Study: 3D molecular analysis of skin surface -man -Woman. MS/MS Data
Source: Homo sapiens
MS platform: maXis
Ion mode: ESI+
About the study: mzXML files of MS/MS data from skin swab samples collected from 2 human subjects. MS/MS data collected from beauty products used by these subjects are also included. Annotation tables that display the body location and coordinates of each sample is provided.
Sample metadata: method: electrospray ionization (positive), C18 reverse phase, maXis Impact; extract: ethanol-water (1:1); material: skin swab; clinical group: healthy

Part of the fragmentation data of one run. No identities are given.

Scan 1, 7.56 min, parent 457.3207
major (over 25%): m/z 91.060; 141.964; 271.230; 294.072; 313.214; 320.963; 322.701; 332.222; 333.079; 370.194; 388.733; 399.988; 407.348; 413.747; 423.277; 434.129; 439.519; 455.341

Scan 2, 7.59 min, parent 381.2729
major (over 25%): m/z 184.057; 210.800; 213.981; 226.846; 256.154; 263.060; 288.914; 312.049; 313.213; 341.230; 350.888; 354.105; 378.162; 379.440
minor (up to 25%): m/z 246.857

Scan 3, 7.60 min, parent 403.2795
major (over 25%): m/z 171.140
minor (up to 25%): m/z 143.109; 156.895; 169.905; 172.148; 285.172; 308.974; 318.160; 319.193; 323.807; 343.801; 350.009; 363.255; 383.342; 386.367; 400.370; 401.174; 401.378

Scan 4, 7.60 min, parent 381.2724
major (over 25%): m/z 149.093; 159.822; 288.975; 313.199; 315.005; 339.178; 340.176; 342.109; 347.148; 359.370; 369.777; 378.460; 379.188
minor (up to 25%): m/z 192.171

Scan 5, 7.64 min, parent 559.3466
major (over 25%): m/z 111.047; 192.097; 270.975; 272.960; 296.908; 312.301; 318.149; 365.105; 375.709; 400.860; 431.149; 453.254; 492.344; 514.375; 523.792; 526.286; 557.339; 557.373

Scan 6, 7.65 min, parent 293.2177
major (over 25%): m/z 160.135
minor (up to 25%): m/z 102.093; 140.107; 142.124; 144.130; 158.963; 160.021; 161.135; 197.107; 219.176; 220.031; 226.960; 250.133; 265.140; 273.223; 274.217; 288.891; 291.226

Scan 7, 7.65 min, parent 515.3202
major (over 25%): m/z 129.133; 149.915; 155.081; 165.090; 172.097; 199.126; 232.127; 270.978; 310.953; 333.217; 360.035; 377.826; 398.155; 433.122; 449.319; 468.393; 505.549; 513.374

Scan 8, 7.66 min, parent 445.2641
major (over 25%): m/z 118.085; 125.099; 239.140; 277.115; 281.017; 283.267; 310.978; 341.216; 362.337; 363.342; 380.938; 405.270; 411.378; 428.027; 430.290; 442.239; 443.294; 443.337

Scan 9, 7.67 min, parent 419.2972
major (over 25%): m/z 176.952; 217.195; 225.084; 236.926; 237.208; 257.225; 262.073; 299.798; 353.274; 375.847; 376.863; 389.185; 411.685
minor (up to 25%): m/z 91.077; 213.754

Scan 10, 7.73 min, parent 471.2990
major (over 25%): m/z 254.040; 288.850; 380.118; 405.217; 411.301; 425.215; 427.302; 437.793; 454.368; 461.933; 463.388; 467.522; 468.534; 469.258; 469.346; 469.378; 471.302
minor (up to 25%): m/z 172.854

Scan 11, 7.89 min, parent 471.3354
major (over 25%): m/z 133.045; 137.096; 226.064; 255.241; 267.982; 270.981; 290.012; 311.259; 354.079; 366.825; 374.722; 382.162; 399.176; 426.053; 435.278; 456.114; 460.348; 467.041

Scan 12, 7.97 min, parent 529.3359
major (over 25%): m/z 173.079; 217.098; 262.993; 344.887; 430.798; 449.787; 455.328; 484.980; 489.315; 496.325; 496.822; 499.345; 526.843; 527.303; 527.315; 527.382; 527.414; 527.643

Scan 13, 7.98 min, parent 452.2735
major (over 25%): m/z 109.064; 163.119; 173.818; 245.113; 250.117; 315.005; 372.157; 381.298; 386.019; 404.958; 417.353; 441.302; 441.804; 441.833; 444.103; 449.213; 449.319; 450.260

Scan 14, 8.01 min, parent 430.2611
major (over 25%): m/z 137.059; 162.130; 275.266; 293.097; 311.310; 326.125; 353.293; 362.922; 387.777; 388.290; 388.765; 413.407; 415.254; 427.305; 427.341; 428.257; 428.336; 428.459

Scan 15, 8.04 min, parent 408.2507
major (over 25%): m/z 95.090; 114.915; 125.142; 166.086; 189.006; 270.985; 309.135; 338.966; 345.083; 349.179; 367.157; 386.274; 389.338; 390.930; 395.939; 403.258; 406.265; 406.331

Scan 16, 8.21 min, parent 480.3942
major (over 25%): m/z 96.099; 133.086; 137.096; 177.108; 269.169; 269.816; 285.989; 317.057; 399.327; 413.257; 419.374; 431.256; 449.276; 454.551; 463.404; 476.276; 478.285; 480.393

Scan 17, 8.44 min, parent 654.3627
major (over 25%): m/z 598.394; 620.408; 620.912; 621.414
minor (up to 25%): m/z 278.172; 419.339; 576.385; 576.891; 587.406; 598.899; 599.403; 619.916; 620.649; 632.404; 650.431; 651.124; 651.883; 652.803

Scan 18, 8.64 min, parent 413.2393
major (over 25%): m/z 411.345
minor (up to 25%): m/z 301.141

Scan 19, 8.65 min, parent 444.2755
major (over 25%): m/z 135.011; 226.965; 242.010; 265.969; 306.895; 308.886; 315.015; 334.929; 343.033; 375.959; 401.030; 401.146; 403.345; 441.243; 441.279; 441.757; 442.255; 442.309

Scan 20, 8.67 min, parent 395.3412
major (over 25%): m/z 393.209
minor (up to 25%): m/z 105.075; 133.109; 135.010; 150.025; 151.031; 211.908; 229.038; 255.212; 257.225; 275.269; 276.274; 321.173; 357.148; 362.701; 393.116; 393.290; 393.388

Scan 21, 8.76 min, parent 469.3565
major (over 25%): m/z 226.956; 242.286; 243.937; 265.962; 288.803; 359.434; 396.933; 403.170; 413.099; 427.290; 428.278; 451.489; 463.453; 466.895; 467.208; 467.299; 467.527
minor (up to 25%): m/z 467.037

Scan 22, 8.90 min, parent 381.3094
major (over 25%): m/z 89.081; 135.985; 137.010; 229.291; 238.162; 242.915; 243.942; 293.048; 309.117; 315.008; 316.005; 356.764; 379.168; 379.269; 379.296

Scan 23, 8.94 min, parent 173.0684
major (over 25%): m/z 108.906; 156.078; 157.106; 159.105

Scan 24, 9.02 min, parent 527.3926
major (over 25%): m/z 159.829; 232.133; 256.966; 265.953; 298.349; 403.157; 429.105; 450.461; 466.262; 506.036; 524.401; 524.586; 525.287; 525.347; 525.416; 525.782
minor (up to 25%): m/z 309.131; 351.693

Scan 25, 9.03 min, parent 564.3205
major (over 25%): m/z 158.967; 173.970; 226.951; 227.205; 231.097; 262.195; 307.234; 349.272; 430.912; 561.282; 561.407; 562.410
minor (up to 25%): m/z 193.085; 259.159; 260.944; 282.279; 366.725; 560.439

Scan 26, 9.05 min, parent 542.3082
major (over 25%): m/z 193.195; 200.958; 202.952; 270.231; 270.980; 336.928; 362.928; 371.071; 404.933; 406.950; 460.932; 474.940; 506.766; 529.114; 539.312; 539.380; 540.263; 540.365

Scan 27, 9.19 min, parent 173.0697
major (over 25%): m/z 95.120; 121.833; 148.974; 156.870; 159.088; 161.120

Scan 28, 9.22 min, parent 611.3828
major (over 25%): m/z 135.006; 189.107; 200.952; 202.994; 270.973; 274.982; 294.932; 338.970; 372.967; 406.955; 430.921; 452.047; 471.908; 474.945; 545.860; 609.091; 609.405; 609.859

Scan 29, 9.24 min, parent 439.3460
major (over 25%): m/z 256.918; 372.901; 437.234
minor (up to 25%): m/z 134.996; 216.922; 220.066; 220.134; 239.281; 244.138; 247.185; 249.217; 285.999; 286.992; 345.414; 347.169; 362.223; 373.151; 398.221

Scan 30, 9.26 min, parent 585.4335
major (over 25%): m/z 95.050; 125.088; 135.005; 181.796; 226.956; 247.017; 270.980; 314.999; 379.915; 406.970; 474.929; 487.237; 523.693; 527.722; 582.365; 583.302; 583.338; 583.383

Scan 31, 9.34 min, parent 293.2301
major (over 25%): m/z 158.966; 160.135
minor (up to 25%): m/z 112.115; 140.111; 142.127; 156.954; 160.070; 160.167; 161.142; 215.242; 224.146; 224.942; 226.952; 232.150; 241.149; 273.225; 274.218; 291.201

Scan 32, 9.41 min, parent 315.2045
major (over 25%): m/z 78.049; 106.001; 121.928; 160.060; 167.169; 178.078; 220.863; 249.062; 251.269; 260.801; 271.170; 279.018; 296.844; 309.802; 313.214; 313.356; 313.381
minor (up to 25%): m/z 160.116

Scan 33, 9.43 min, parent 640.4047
major (over 25%): m/z 158.977; 226.955; 255.230; 256.969; 283.264; 284.260; 288.180; 311.296; 312.927; 414.251; 432.928; 500.971; 569.315; 571.329; 611.692; 637.964; 638.084; 638.386

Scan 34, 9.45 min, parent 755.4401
major (over 25%): m/z 126.832; 135.007; 226.952; 270.979; 504.948; 698.503; 698.545; 699.033; 699.556; 724.988; 741.661; 743.298; 751.492; 752.004; 752.503; 753.020; 753.489; 753.746

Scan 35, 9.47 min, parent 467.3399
major (over 25%): m/z 135.001; 213.105; 226.949; 247.009; 265.968; 270.972; 275.119; 301.055; 345.040; 372.954; 395.169; 404.723; 411.816; 458.788; 464.297; 464.788; 465.220; 465.274

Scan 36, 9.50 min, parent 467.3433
major (over 25%): m/z 104.064; 112.960; 135.004; 186.967; 195.967; 226.954; 242.291; 242.923; 264.927; 319.234; 329.238; 332.938; 333.200; 385.180; 425.327; 433.252; 464.513; 464.556

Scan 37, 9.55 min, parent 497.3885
major (over 25%): m/z 158.964; 226.954; 362.924; 494.563; 495.255; 495.570
minor (up to 25%): m/z 90.980; 161.020; 227.960; 270.317; 271.313; 294.944; 337.905; 423.277; 432.878; 455.196; 464.287; 494.651

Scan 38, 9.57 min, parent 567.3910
major (over 25%): m/z 226.955; 362.928; 430.915
minor (up to 25%): m/z 120.003; 138.993; 158.964; 231.092; 259.949; 282.280; 294.933; 315.232; 342.890; 366.147; 431.922; 487.327; 505.477; 544.035; 564.933

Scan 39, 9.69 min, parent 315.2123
major (over 25%): m/z 117.055; 214.011; 224.849; 228.276; 230.201; 250.858; 283.348; 307.190; 313.126; 313.165; 313.211; 313.361
minor (up to 25%): m/z 186.972; 249.992

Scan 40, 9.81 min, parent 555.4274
major (over 25%): m/z 94.092; 135.004; 171.063; 226.958; 271.080; 284.919; 309.990; 321.260; 349.407; 362.930; 490.306; 533.059; 551.637; 552.362; 552.404; 552.646; 553.359; 553.897

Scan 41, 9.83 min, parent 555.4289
major (over 25%): m/z 156.951; 243.947; 265.993; 287.078; 287.976; 330.661; 416.951; 422.884; 518.834; 519.360; 544.072; 546.851; 550.641; 551.631; 552.352; 552.625; 553.325; 553.737

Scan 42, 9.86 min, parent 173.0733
major (over 25%): m/z 93.103; 107.972; 125.961; 157.028; 158.098

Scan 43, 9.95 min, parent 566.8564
major (over 25%): m/z 222.264; 226.952; 294.946; 362.926; 430.914; 430.961; 459.269; 564.436; 565.338
minor (up to 25%): m/z 173.081; 218.963; 298.031; 298.351; 359.032; 432.862; 548.534; 563.398; 564.338

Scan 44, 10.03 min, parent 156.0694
major (over 25%): m/z 90.980; 110.074; 139.064
minor (up to 25%): m/z 95.064; 102.126; 106.046; 125.995; 126.039

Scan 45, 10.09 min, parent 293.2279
major (over 25%): m/z 160.136; 161.141
minor (up to 25%): m/z 79.107; 91.958; 140.108; 142.125; 142.822; 158.968; 225.109; 226.074; 226.949; 251.173; 273.221; 274.179

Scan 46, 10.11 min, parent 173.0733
major (over 25%): m/z 84.444; 133.080

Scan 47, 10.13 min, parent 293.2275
major (over 25%): m/z 160.136
minor (up to 25%): m/z 90.984; 97.092; 98.077; 140.112; 141.113; 158.963; 159.969; 161.139; 205.764; 220.071; 226.950; 226.985; 251.165; 273.219; 274.225; 291.166; 291.230

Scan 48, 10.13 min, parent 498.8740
major (over 25%): m/z 226.951
minor (up to 25%): m/z 103.999; 116.881; 129.993; 201.078; 223.143; 228.950; 294.941; 362.927; 364.926; 368.921; 371.191; 428.373; 431.273; 445.787; 458.924; 464.791; 495.568
